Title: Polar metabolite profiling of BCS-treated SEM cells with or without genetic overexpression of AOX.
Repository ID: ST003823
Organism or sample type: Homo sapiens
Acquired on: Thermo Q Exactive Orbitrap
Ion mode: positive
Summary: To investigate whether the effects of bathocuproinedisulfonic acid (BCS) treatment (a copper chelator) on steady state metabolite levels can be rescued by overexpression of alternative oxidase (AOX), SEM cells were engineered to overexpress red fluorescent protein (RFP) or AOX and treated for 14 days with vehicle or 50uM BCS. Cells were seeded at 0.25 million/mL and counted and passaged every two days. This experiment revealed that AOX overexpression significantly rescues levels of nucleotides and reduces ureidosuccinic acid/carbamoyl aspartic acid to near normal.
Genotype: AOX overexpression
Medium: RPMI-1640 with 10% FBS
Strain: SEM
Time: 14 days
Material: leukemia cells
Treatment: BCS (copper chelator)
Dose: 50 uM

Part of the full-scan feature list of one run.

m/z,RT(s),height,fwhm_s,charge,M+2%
101.107,578,5.7e4,10,-,-
234.096,578,5.5e4,9,-,-
107.070,578,4.9e4,13,-,-
200.164,578,4.7e4,13,-,-
97.076,578,4.3e4,13,-,-
238.044,579,5.7e5,9,-,-
170.042,579,5.4e5,7,-,-
278.086,579,5.0e5,10,1,-
371.040,579,3.4e5,15,-,-
192.024,579,2.5e5,10,-,-
129.138,579,1.5e5,18,-,-
339.062,579,1.1e5,9,-,-
149.117,579,1.1e5,73,-,-
384.113,579,1.0e5,7,-,-
198.148,579,8.7e4,10,-,-
168.123,579,7.9e4,508,-,-
254.018,579,7.2e4,6,-,-
280.161,579,6.5e4,10,-,-
480.111,579,6.5e4,6,-,-
125.096,579,6.2e4,7,-,-
152.047,581,4.5e5,523,-,-
537.040,581,3.5e5,22,1,-
89.054,581,2.2e5,12,-,-
198.052,581,1.4e5,9,-,-
242.076,581,1.1e5,7,-,-
172.071,581,1.1e5,6,-,-
194.084,581,1.0e5,42,-,-
544.173,581,6.6e4,18,-,-
293.195,581,6.6e4,18,-,-
196.060,581,6.5e4,15,-,-
85.052,581,6.3e4,12,-,-
109.101,581,5.6e4,12,-,-
203.175,581,5.4e4,18,-,-
722.502,581,4.3e4,12,-,-
148.014,582,1.6e5,13,-,-
178.023,582,9.7e4,7,-,-
353.107,582,8.5e4,6,-,-
239.127,582,8.2e4,12,-,-
121.086,582,8.0e4,19,-,-
167.106,582,7.9e4,22,-,-
540.043,582,7.6e4,30,-,-
98.983,584,3.8e5,6,-,-
538.133,584,3.1e5,7,-,-
461.357,584,7.9e4,45,-,-
79.021,584,7.2e4,12,-,-
139.017,584,6.3e4,16,-,-
249.184,584,6.1e4,15,-,-
102.091,584,4.9e4,12,-,-
75.055,584,4.4e4,10,-,-
222.028,585,5.3e5,13,-,-
516.151,585,2.7e5,13,-,-
361.088,587,2.7e5,7,-,-
184.101,587,2.6e5,10,-,-
298.095,587,1.9e5,19,-,-
184.047,587,1.8e5,10,-,-
132.121,587,1.8e5,19,-,-
187.080,587,1.5e5,16,-,-
419.080,587,1.3e5,12,-,-
363.185,587,1.1e5,12,-,-
202.180,587,1.1e5,124,-,-
150.127,587,9.9e4,30,-,-
290.268,587,8.5e4,49,-,-
139.075,587,6.6e4,39,-,-
395.158,588,5.8e5,13,1,-
184.059,588,4.4e5,15,-,-
104.106,588,2.6e5,9,-,-
71.073,588,2.4e5,9,-,-
80.973,588,2.1e5,15,-,-
582.207,588,1.7e5,6,-,-
149.059,588,1.5e5,627,-,-
174.204,588,1.1e5,191,-,-
353.121,588,1.1e5,10,-,-
425.042,588,1.0e5,15,-,-
91.783,588,6.2e4,7,-,-
71.085,588,5.3e4,27,-,-
144.138,590,1.6e5,169,-,-
116.034,590,1.2e5,7,-,-
237.169,590,8.6e4,158,-,-
152.128,590,8.4e4,12,-,-
80.972,590,7.4e4,16,-,-
166.026,590,7.1e4,16,-,-
198.148,590,6.5e4,38,-,-
326.252,590,5.0e4,18,-,-
94.065,590,4.5e4,13,-,-
86.096,591,4.8e5,12,-,-
242.126,591,3.8e5,12,-,-
186.052,591,2.0e5,13,-,-
88.039,591,1.9e5,9,-,-
444.377,591,1.6e5,16,-,-
92.046,591,1.6e5,9,-,-
398.079,591,1.5e5,9,-,-
369.116,591,1.5e5,9,-,-
401.149,591,1.2e5,16,-,-
284.031,591,1.1e5,13,-,-
610.177,591,8.4e4,123,-,-
452.320,591,8.4e4,28,-,-
121.044,591,7.1e4,6,-,-
300.200,591,6.9e4,7,-,-
70.065,591,6.2e4,12,-,-
167.081,591,5.7e4,24,-,-
263.049,593,2.7e5,21,-,-
713.112,593,1.2e5,12,-,-
213.159,593,1.0e5,94,-,-
329.060,593,9.4e4,18,-,-
95.101,593,7.5e4,36,-,-
170.117,593,6.6e4,265,-,-
710.110,594,4.4e5,10,1,14
76.458,594,1.2e5,10,-,-
431.381,594,6.3e4,51,-,-
159.113,594,5.6e4,10,-,-
691.131,596,5.8e5,12,1,-
128.143,596,3.9e5,129,-,-
86.096,596,3.3e5,6,-,-
336.139,596,1.3e5,9,-,-
115.094,596,1.1e5,19,-,-
405.195,596,9.5e4,6,-,-
139.050,596,8.7e4,149,-,-
340.987,596,8.6e4,9,-,-
660.098,596,8.0e4,9,-,-
380.165,596,7.7e4,22,-,-
126.265,596,7.1e4,9,-,-
106.086,596,6.9e4,27,-,-
95.060,596,5.7e4,19,-,-
321.091,597,5.9e5,13,-,-
321.052,597,3.0e5,12,-,-
530.053,597,2.1e5,13,-,-
376.024,597,1.2e5,12,-,-
136.112,597,1.1e5,289,-,-
345.103,597,1.0e5,9,-,-
118.122,597,9.6e4,42,-,-
241.154,597,7.2e4,110,-,-
344.226,597,5.7e4,19,-,-
98.096,597,5.6e4,6,-,-
120.102,597,4.6e4,15,-,-
306.074,599,4.1e5,10,1,-
543.025,599,1.5e5,12,-,-
272.999,599,1.2e5,10,-,-
536.164,599,1.1e5,137,-,-
309.078,599,8.0e4,7,-,-
442.035,599,7.6e4,12,-,-
416.051,599,6.3e4,7,-,-
142.122,599,5.7e4,53,-,-
71.085,599,4.3e4,10,-,-
140.010,600,1.2e5,13,-,-
716.150,600,1.2e5,15,-,-
356.085,600,6.7e4,7,-,-
200.164,600,6.5e4,122,-,-
203.175,600,6.4e4,33,-,-
177.032,600,5.6e4,6,-,-
300.200,600,5.6e4,36,-,-
120.044,600,4.0e4,21,-,-
158.154,602,3.7e5,161,1,-
214.071,602,1.5e5,16,-,-
491.088,602,1.4e5,12,-,-
378.066,602,1.3e5,13,-,-
187.180,602,1.2e5,98,-,-
172.071,602,1.2e5,15,-,-
134.117,602,1.1e5,31,-,-
73.065,602,6.7e4,64,-,-
475.093,603,3.8e5,13,1,-
195.002,603,2.6e5,10,-,-
448.046,603,1.7e5,10,-,-
250.998,603,1.1e5,19,-,-
310.111,603,1.0e5,10,-,-
143.154,603,9.4e4,440,-,-
649.090,603,9.3e4,9,-,-
436.339,603,6.5e4,125,-,-
358.366,603,5.8e4,27,-,-
352.319,603,5.6e4,25,-,-
178.159,603,5.5e4,73,-,-
647.453,603,5.4e4,36,-,-
200.037,603,5.2e4,24,-,-
84.044,605,5.0e5,18,-,-
196.060,605,2.7e5,16,-,-
271.103,605,9.1e4,10,-,-
160.133,605,8.9e4,48,-,-
180.065,605,7.8e4,13,-,-
302.085,605,7.7e4,9,-,-
256.029,605,7.2e4,17,-,-
363.170,605,6.2e4,38,-,-
74.023,605,6.1e4,10,-,-
148.096,605,6.1e4,160,-,-
215.102,605,6.0e4,23,-,-
273.119,605,6.0e4,15,-,-
397.067,605,5.9e4,10,-,-
478.097,605,5.5e4,7,-,-
207.158,605,4.8e4,10,-,-
294.225,605,4.5e4,10,-,-
142.086,605,4.4e4,253,-,-
237.195,605,4.4e4,88,-,-
209.153,605,4.2e4,197,-,-
303.081,606,2.1e5,9,-,-
499.061,606,1.3e5,15,-,-
415.078,606,1.2e5,15,-,-
428.081,606,1.2e5,22,-,-
431.071,606,1.2e5,15,-,-
72.044,606,9.9e4,12,-,-
131.034,606,7.9e4,20,-,-
292.113,606,7.2e4,15,-,-
269.210,606,5.5e4,38,-,-
